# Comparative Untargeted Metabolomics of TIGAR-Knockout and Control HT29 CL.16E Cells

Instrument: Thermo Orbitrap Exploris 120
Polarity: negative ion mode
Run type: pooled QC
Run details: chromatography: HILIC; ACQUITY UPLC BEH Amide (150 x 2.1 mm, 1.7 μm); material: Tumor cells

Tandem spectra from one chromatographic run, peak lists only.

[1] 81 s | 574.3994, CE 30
122.976:4 201.072:3 202.058:3 202.079:100 203.086:44 238.229:3 243.831:3 281.248:3 375.227:3 516.306:4

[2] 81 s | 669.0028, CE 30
121.903:4 191.987:5 200.986:3 202.055:6 202.079:100 203.086:57 209.954:3 211.950:10 624.877:3 660.764:3

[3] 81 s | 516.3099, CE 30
61.989:3 78.959:9 201.073:3 202.079:100 202.102:6 203.087:45 239.239:8 361.667:3 375.228:22 516.308:9

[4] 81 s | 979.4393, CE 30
125.125:3 202.079:100 203.087:46 704.456:3

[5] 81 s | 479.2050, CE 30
55.929:4 78.959:4 152.996:6 171.008:5 202.079:100 202.102:6 203.086:50 253.216:6 282.253:4 283.265:16

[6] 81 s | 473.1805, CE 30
73.029:3 96.920:3 202.055:6 202.079:100 202.102:6 203.086:55 227.081:3 277.179:3 281.250:5 437.201:4

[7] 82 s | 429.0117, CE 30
61.988:6 202.079:100 203.087:42 282.996:16 283.996:3 284.974:32 285.975:5 301.006:7 302.985:8 357.012:7

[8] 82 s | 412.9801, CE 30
202.079:100 203.086:51 212.900:3 284.975:5 339.200:29 358.992:14 359.991:4 362.193:3 377.007:3

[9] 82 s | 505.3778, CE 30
61.988:9 78.959:100 96.970:29 202.079:35 203.087:16 225.007:10 281.249:33 284.974:31 358.993:32 359.993:9

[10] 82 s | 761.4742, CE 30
122.976:4 202.079:100 202.102:5 203.086:53 281.249:26 282.254:7 283.265:12

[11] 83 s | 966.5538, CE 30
117.019:41 202.079:83 203.086:42 300.182:14 400.197:8 583.360:27 665.367:17 866.538:100 867.543:25 966.554:8

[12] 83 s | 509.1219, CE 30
61.988:18 133.030:15 149.061:26 177.019:100 179.035:13 202.079:93 203.086:43 238.219:5 284.975:5 286.974:7

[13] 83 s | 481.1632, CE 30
73.919:3 80.091:3 99.009:15 149.061:27 150.064:3 201.072:3 202.079:100 203.086:49 227.961:2 443.168:4

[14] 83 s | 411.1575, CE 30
61.989:11 125.098:3 130.088:4 142.973:3 145.063:3 202.079:100 203.086:41 243.127:7 343.413:3 374.178:6

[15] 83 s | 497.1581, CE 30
135.045:39 149.061:46 163.040:17 165.056:61 179.035:38 202.079:100 203.086:48 242.177:22 270.207:35 309.098:21

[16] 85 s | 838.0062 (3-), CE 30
202.079:68 241.012:100 281.249:62 409.320:59 409.986:80 410.652:54 426.988:56 427.654:74 428.319:84 515.993:56

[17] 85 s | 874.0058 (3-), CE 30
202.079:100 203.087:67 410.651:11 426.994:12 427.653:10 428.322:20 428.986:13 445.988:12 446.654:16 544.503:9

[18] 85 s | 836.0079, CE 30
152.996:37 202.079:19 223.001:24 241.012:98 253.218:24 255.233:88 281.249:100 283.265:31 391.225:39 553.278:33

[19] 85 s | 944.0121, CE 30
202.079:100 203.086:56 498.326:20 515.326:21 515.992:29 516.659:29 551.326:17 551.994:29 552.658:35 587.326:21

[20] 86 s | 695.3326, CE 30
140.976:61 142.973:58 202.079:100 203.086:52 354.985:48 355.983:79 356.982:69 357.981:40 409.985:53 410.984:35

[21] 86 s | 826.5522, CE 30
202.079:100 203.086:55 257.228:18 283.243:36 301.217:99 303.233:36 327.233:65 329.249:39 466.329:22 492.343:20

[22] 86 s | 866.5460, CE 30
168.044:8 202.079:53 203.086:26 279.234:7 281.249:100 282.252:12 283.243:24 327.233:47 328.236:6 506.327:7

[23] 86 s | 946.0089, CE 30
202.079:100 203.086:52 500.323:15 517.320:19 517.990:19 552.658:29 553.325:17 553.989:20 588.661:21 589.992:15

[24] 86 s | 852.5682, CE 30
202.079:100 203.086:48 283.243:27 327.233:64 328.238:7 329.250:21 474.337:10 492.347:20 498.990:8 499.656:6

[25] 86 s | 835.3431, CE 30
152.996:44 202.079:70 203.087:35 241.012:100 253.217:34 255.233:76 281.249:98 283.264:47 391.224:34 553.278:31

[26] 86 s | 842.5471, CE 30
202.079:12 255.233:24 281.249:66 282.252:10 301.217:34 303.233:100 304.237:11 327.233:15 329.248:15 506.325:11

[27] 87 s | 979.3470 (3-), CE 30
202.079:100 203.086:64 479.994:28 480.659:25 481.324:26 481.993:19 497.662:19 498.322:51 498.991:35 499.659:26

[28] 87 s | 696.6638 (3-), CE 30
202.079:100 203.086:62 356.982:10 384.483:11 409.991:11 410.987:11 436.487:16 438.486:12 463.988:9 464.984:10

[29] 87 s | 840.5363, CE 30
202.079:100 203.086:53 253.216:19 255.233:73 257.227:22 281.249:63 283.243:33 301.217:87 327.233:55 464.986:14

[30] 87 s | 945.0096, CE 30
202.079:56 498.990:62 515.992:73 516.657:92 517.323:97 517.988:64 551.993:82 552.659:100 553.324:88 553.989:55

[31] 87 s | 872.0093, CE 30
140.976:7 142.973:7 202.079:100 203.086:51 281.247:16 282.254:7 283.265:10 329.249:24 330.251:17 488.497:7

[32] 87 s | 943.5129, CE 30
202.079:100 203.086:54 498.991:19 515.325:17 515.992:22 517.328:15 551.329:23 551.993:36 552.657:20 587.329:18

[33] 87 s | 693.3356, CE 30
87.972:6 140.976:9 142.973:6 202.079:100 202.102:6 203.086:51 354.988:11 355.983:7 356.982:8 408.991:6

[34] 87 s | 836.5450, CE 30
152.996:45 202.079:31 241.012:89 255.233:71 281.249:88 282.252:27 283.264:43 391.225:31 462.989:26 836.536:100

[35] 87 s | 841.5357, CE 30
202.079:91 203.086:47 255.233:88 257.227:22 281.249:100 283.241:28 301.217:99 303.233:82 327.232:60 329.248:28

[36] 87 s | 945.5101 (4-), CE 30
202.079:100 203.087:74 624.662:34 641.666:40 642.994:37 660.659:37 678.334:33 678.989:32 694.005:40 695.332:35

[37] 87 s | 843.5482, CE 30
202.079:66 203.086:32 255.233:28 281.248:74 282.251:14 301.217:26 303.233:100 304.236:22 305.248:22 329.249:30

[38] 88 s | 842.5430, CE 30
202.079:13 255.233:17 281.248:70 282.252:17 283.265:19 301.217:13 303.233:100 304.236:31 305.248:51 329.248:20

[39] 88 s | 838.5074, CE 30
142.973:7 202.079:100 203.086:51 253.217:23 327.232:9 462.988:9 463.986:7 464.983:7 490.490:7 491.486:7

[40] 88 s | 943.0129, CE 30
202.079:100 203.086:54 515.328:5 515.997:5 516.658:7 550.661:9 551.327:7 551.993:8 552.659:7 587.997:7

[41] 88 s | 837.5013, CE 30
140.976:8 142.973:8 202.079:100 203.086:48 241.011:8 253.218:11 462.991:8 463.987:10 489.493:9 490.486:9

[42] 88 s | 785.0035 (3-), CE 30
202.079:100 203.086:67 281.248:18 461.992:13 462.987:18 463.987:18 489.491:15 490.490:24 491.490:15 515.990:13

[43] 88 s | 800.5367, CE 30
201.071:3 202.079:100 203.086:51 257.225:6 301.217:26 302.222:5 303.233:16 436.491:3 464.318:3 466.328:6

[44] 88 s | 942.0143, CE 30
108.902:3 202.079:100 203.086:50 498.325:3 515.989:3 516.662:3 550.661:2 551.330:4 569.001:3 586.665:3

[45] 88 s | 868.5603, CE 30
168.043:10 202.079:36 203.086:19 281.249:100 282.252:26 283.263:14 327.233:21 328.236:9 329.249:75 330.252:19

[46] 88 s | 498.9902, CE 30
142.974:3 195.977:5 201.070:2 202.079:100 203.086:56 248.982:2 301.982:2

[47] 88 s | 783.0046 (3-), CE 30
202.057:2 202.079:100 203.086:65 281.250:3 461.995:5 462.989:5 489.495:3 498.999:4 543.500:3 1532.259:3

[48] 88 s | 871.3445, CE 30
92.928:3 201.070:3 202.079:100 203.086:54 281.249:17 282.251:7 283.263:6 303.233:3 329.249:21 330.253:6

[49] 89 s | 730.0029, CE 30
140.976:14 142.973:13 202.079:100 203.086:50 253.217:16 281.249:24 354.986:9 355.983:9 408.986:8 409.985:11

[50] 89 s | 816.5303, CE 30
202.079:100 203.086:52 255.233:23 259.244:4 277.219:4 281.248:7 301.218:9 303.233:44 304.237:5 305.250:4

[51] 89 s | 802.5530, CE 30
202.079:100 203.086:53 277.218:6 279.234:4 301.217:10 302.223:4 303.233:33 304.238:6 463.989:4 466.330:8

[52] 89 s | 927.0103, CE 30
201.070:3 202.079:100 202.979:3 203.086:47 428.323:3

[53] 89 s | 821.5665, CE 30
168.043:3 202.079:10 203.086:5 279.233:3 281.249:100 282.252:26 283.259:2 506.325:4

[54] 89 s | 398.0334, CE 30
202.079:100 203.086:57 224.092:4 242.103:7 283.239:4 339.200:16 340.201:4 352.041:50 353.044:7 398.034:4

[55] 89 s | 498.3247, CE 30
70.946:2 87.973:3 140.975:3 142.973:3 193.979:2 201.071:2 202.079:100 203.086:49 283.264:4 454.328:2

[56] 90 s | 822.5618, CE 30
168.044:3 202.079:87 203.086:39 224.070:2 281.249:100 282.252:31 283.259:5 506.329:3 507.328:3 770.588:2

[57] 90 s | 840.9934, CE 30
202.079:100 203.087:51 253.217:21 255.233:41 257.227:12 281.249:36 283.243:16 301.217:44 327.233:30 329.248:10

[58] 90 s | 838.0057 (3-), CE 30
202.079:97 203.086:59 253.217:100 327.233:73 409.985:51 410.651:38 427.653:35 428.318:35 515.992:32 788.526:46

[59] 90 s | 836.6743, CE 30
140.976:14 142.974:12 202.079:100 203.086:50 241.012:22 255.233:18 281.248:23 463.987:13 488.489:12 489.491:19

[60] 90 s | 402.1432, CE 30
96.960:9 196.029:5 197.094:6 202.056:6 202.079:100 203.086:60 209.093:4 297.255:3 360.042:6 366.166:5

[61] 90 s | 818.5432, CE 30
202.079:100 203.086:44 255.232:26 256.237:10 277.219:9 279.233:73 281.248:58 303.233:47 304.237:17 305.248:15

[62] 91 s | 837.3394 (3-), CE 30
202.079:87 241.012:59 253.217:100 327.233:75 409.319:72 409.985:98 426.987:84 427.652:88 515.992:75 516.988:69

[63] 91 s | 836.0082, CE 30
152.996:24 202.079:100 203.086:48 241.012:51 255.233:48 281.249:47 283.264:20 391.224:18 488.492:14 553.279:17

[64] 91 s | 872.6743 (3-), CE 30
202.079:100 203.087:68 329.251:19 426.324:12 426.985:9 427.654:11 428.981:8 444.655:9 445.990:7 462.993:9

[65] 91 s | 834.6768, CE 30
152.996:15 202.079:100 203.086:51 241.012:37 253.217:16 255.233:24 281.248:41 283.265:22 391.225:11 553.280:11

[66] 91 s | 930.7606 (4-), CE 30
202.079:100 203.086:79 604.995:10 622.675:11 623.322:10 641.004:9 641.675:10 658.658:12 659.333:15 660.005:9

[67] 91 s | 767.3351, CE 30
140.976:4 142.974:4 202.079:100 203.086:48 255.234:5 279.236:5 281.250:5 303.235:10 304.237:4 305.249:5

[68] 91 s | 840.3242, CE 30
202.079:100 203.086:51 253.217:45 255.233:67 257.228:19 281.249:60 283.243:32 301.217:83 327.233:69 329.248:19

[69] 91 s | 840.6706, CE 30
168.043:19 202.079:21 253.217:55 255.233:92 257.227:21 281.248:72 283.243:39 301.217:100 327.233:75 329.248:29

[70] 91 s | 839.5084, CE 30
140.976:17 142.973:17 202.079:100 203.086:55 253.217:53 255.233:34 281.249:25 283.242:20 301.218:33 327.233:45

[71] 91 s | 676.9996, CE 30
140.976:6 202.079:100 203.086:50 354.984:3 355.988:3 356.983:7 409.983:4 473.035:2

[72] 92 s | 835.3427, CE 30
152.996:42 202.079:29 241.012:88 253.217:29 255.233:73 281.248:100 283.264:46 391.225:32 461.990:22 553.277:31

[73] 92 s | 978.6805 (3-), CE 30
202.079:100 203.086:87 479.330:10 479.998:10 481.323:13 496.999:17 497.660:12 498.321:29 498.993:10 499.660:19

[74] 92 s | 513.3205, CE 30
113.062:3 165.001:2 179.036:3 202.079:100 202.102:6 203.086:52 299.991:3 451.137:3

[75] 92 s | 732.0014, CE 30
140.976:5 142.974:6 202.055:6 202.079:100 202.102:5 203.086:44 253.218:15 281.251:8 410.983:4 436.491:4

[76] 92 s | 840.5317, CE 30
168.043:22 202.079:22 253.217:68 255.233:90 257.227:25 281.249:75 283.243:44 301.217:100 327.233:84 329.248:31

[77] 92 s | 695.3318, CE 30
87.973:5 142.973:7 202.055:6 202.079:100 203.086:43 355.984:13 356.982:11 357.981:5 408.988:5 409.986:6

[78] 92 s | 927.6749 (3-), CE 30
202.079:100 202.102:6 203.086:71 439.903:5 445.321:8 479.991:5 481.326:6 481.992:6 616.465:6

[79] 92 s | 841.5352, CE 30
168.043:21 253.217:47 255.233:100 281.249:88 283.241:26 301.217:81 302.221:20 303.233:64 327.233:52 329.249:68

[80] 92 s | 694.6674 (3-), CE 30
202.079:100 203.086:62 354.989:14 408.986:9 409.990:16 435.492:11 436.489:16 461.993:12 462.990:14 463.985:10

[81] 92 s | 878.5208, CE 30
92.928:66 94.925:18 110.899:3 113.838:3 142.972:4 201.071:4 202.079:100 202.102:6 203.086:53 281.249:7

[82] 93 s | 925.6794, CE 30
102.892:3 108.903:4 140.977:3 201.069:3 202.079:100 202.101:5 203.086:45 426.327:3 426.989:4 802.669:3

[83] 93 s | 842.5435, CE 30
168.043:17 202.079:17 253.217:22 255.233:83 281.249:76 301.217:45 302.220:15 303.233:100 327.233:26 329.248:85

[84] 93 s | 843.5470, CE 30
202.079:100 203.086:46 255.233:56 256.236:14 281.249:60 301.217:22 303.233:75 304.237:17 305.248:29 329.248:62

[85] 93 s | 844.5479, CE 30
202.079:100 203.086:44 255.233:29 281.249:49 282.253:11 303.233:49 304.237:17 305.249:56 329.248:35 330.253:16

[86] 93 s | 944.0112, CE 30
135.946:12 202.079:100 203.086:53 498.994:13 515.992:16 516.658:15 517.325:11 551.325:13 551.992:20 552.658:17

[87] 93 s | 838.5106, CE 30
140.976:36 142.973:39 202.079:44 253.217:100 327.233:46 462.988:41 463.987:38 464.985:32 489.490:30 491.488:28

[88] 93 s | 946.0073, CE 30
202.079:100 203.086:43 498.992:11 499.657:9 500.319:11 517.329:9 518.976:7 552.003:8 552.661:10 553.323:11

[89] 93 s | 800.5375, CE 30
202.079:100 203.086:49 257.229:11 301.218:50 302.223:7 303.234:23 435.490:4 466.331:11 489.487:4 750.551:4

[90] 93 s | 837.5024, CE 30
140.976:15 142.973:14 202.079:100 203.086:49 253.217:21 461.991:12 462.988:14 488.495:12 489.489:18 490.489:14

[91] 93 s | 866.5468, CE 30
94.925:14 108.902:9 168.043:9 202.079:26 203.086:12 279.233:19 281.249:100 282.252:11 283.243:25 327.233:50

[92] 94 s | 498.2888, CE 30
70.946:3 140.976:6 142.973:4 193.980:4 201.068:3 202.079:90 203.087:39 283.262:3 301.981:3 498.289:100

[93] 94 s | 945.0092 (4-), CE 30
202.079:100 203.087:63 641.003:25 658.660:34 659.324:32 659.997:37 694.672:29 695.339:26 695.997:26 696.663:28

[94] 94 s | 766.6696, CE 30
202.079:100 202.102:6 203.086:52 253.219:4 255.234:7 277.219:7 281.250:6 303.234:13 305.250:4 437.488:4

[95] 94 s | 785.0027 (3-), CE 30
202.079:100 203.087:47 281.247:25 409.986:19 462.988:32 463.989:34 464.987:23 490.489:33 491.486:31 517.988:24

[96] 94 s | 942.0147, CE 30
135.946:9 202.079:100 202.102:6 203.087:52 497.660:6 515.328:6 515.991:6 532.325:5 550.667:11 569.000:6

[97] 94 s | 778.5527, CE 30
202.079:100 203.086:48 241.014:5 253.218:77 254.222:11 255.234:5 279.231:15 281.249:43 282.255:5 492.348:7

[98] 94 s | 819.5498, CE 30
168.044:4 202.079:16 203.086:7 255.233:4 279.233:25 280.235:6 281.249:100 303.232:4 305.248:4 506.326:5

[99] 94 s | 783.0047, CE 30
202.079:100 202.102:6 203.086:55 255.232:4 281.249:21 282.254:5 409.988:4 462.993:4 463.986:4 489.489:4

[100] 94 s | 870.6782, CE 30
92.928:5 202.055:6 202.079:100 202.102:5 203.086:44 281.248:30 282.254:8 283.265:6 329.248:29 330.253:5

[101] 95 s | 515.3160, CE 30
140.976:5 183.848:3 193.820:2 202.079:100 202.102:6 203.087:55

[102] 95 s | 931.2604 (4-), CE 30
202.079:100 203.086:75 606.330:10 623.338:19 639.668:10 640.341:9 641.665:14 642.330:17 658.666:10 659.336:11

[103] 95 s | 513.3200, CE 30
193.980:4 201.070:3 202.055:5 202.079:100 202.102:5 203.086:49 247.114:3 301.982:3 407.003:3 484.659:3

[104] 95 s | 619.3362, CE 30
98.088:2 99.009:35 157.865:2 202.058:2 202.079:100 203.086:50

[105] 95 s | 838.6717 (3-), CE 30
202.079:37 203.086:23 253.217:100 283.242:26 327.233:67 409.984:29 427.653:34 428.319:27 428.984:30 788.525:37

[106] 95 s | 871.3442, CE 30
92.928:15 142.974:5 202.079:100 203.086:50 281.250:18 282.251:7 283.265:11 329.248:23 330.253:6 515.995:5

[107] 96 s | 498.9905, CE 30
70.946:5 72.943:4 140.977:8 142.973:7 193.980:5 195.977:11 202.079:100 202.102:5 203.086:51 301.981:4

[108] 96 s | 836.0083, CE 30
92.928:44 140.976:48 202.079:59 241.012:92 255.233:79 281.248:100 283.264:44 461.990:48 462.988:62 489.490:47

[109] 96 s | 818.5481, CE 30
202.079:40 203.087:19 255.233:21 277.217:13 279.233:100 280.236:10 281.249:60 303.233:21 304.235:9 305.248:15

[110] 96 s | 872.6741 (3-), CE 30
202.079:100 203.087:67 281.247:13 329.251:12 409.989:12 426.328:11 428.990:10 443.991:16 445.328:13 445.990:15

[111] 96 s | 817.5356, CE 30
202.079:66 203.086:33 255.233:48 277.217:39 279.233:100 281.249:77 301.217:14 303.233:78 304.237:21 305.249:22

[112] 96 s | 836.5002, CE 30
140.976:14 202.079:100 203.086:45 241.013:22 255.233:18 281.248:21 283.264:14 461.991:18 462.988:14 488.490:14

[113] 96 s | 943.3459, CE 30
135.945:17 202.079:100 203.086:49 516.660:16 533.658:18 551.327:24 551.993:21 552.656:15 553.321:17 569.662:14

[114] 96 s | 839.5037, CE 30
142.973:34 202.079:34 253.217:100 255.233:60 281.248:46 283.243:38 301.217:63 327.233:69 329.248:32 464.986:26

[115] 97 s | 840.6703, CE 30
168.043:16 202.079:100 203.087:47 253.217:58 255.233:66 281.248:50 283.243:29 301.218:61 327.233:59 329.248:34

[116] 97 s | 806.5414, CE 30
152.997:7 202.079:59 203.086:29 241.012:19 253.218:22 255.233:16 267.233:49 279.232:17 281.249:100 282.250:11

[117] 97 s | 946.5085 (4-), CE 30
202.079:100 203.087:79 641.672:26 642.337:27 642.994:42 643.660:29 660.666:35 661.999:27 696.004:33 696.668:26

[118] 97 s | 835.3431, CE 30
92.928:32 140.976:35 152.996:55 202.079:50 241.012:78 255.233:61 281.249:100 283.265:59 460.992:32 461.990:41
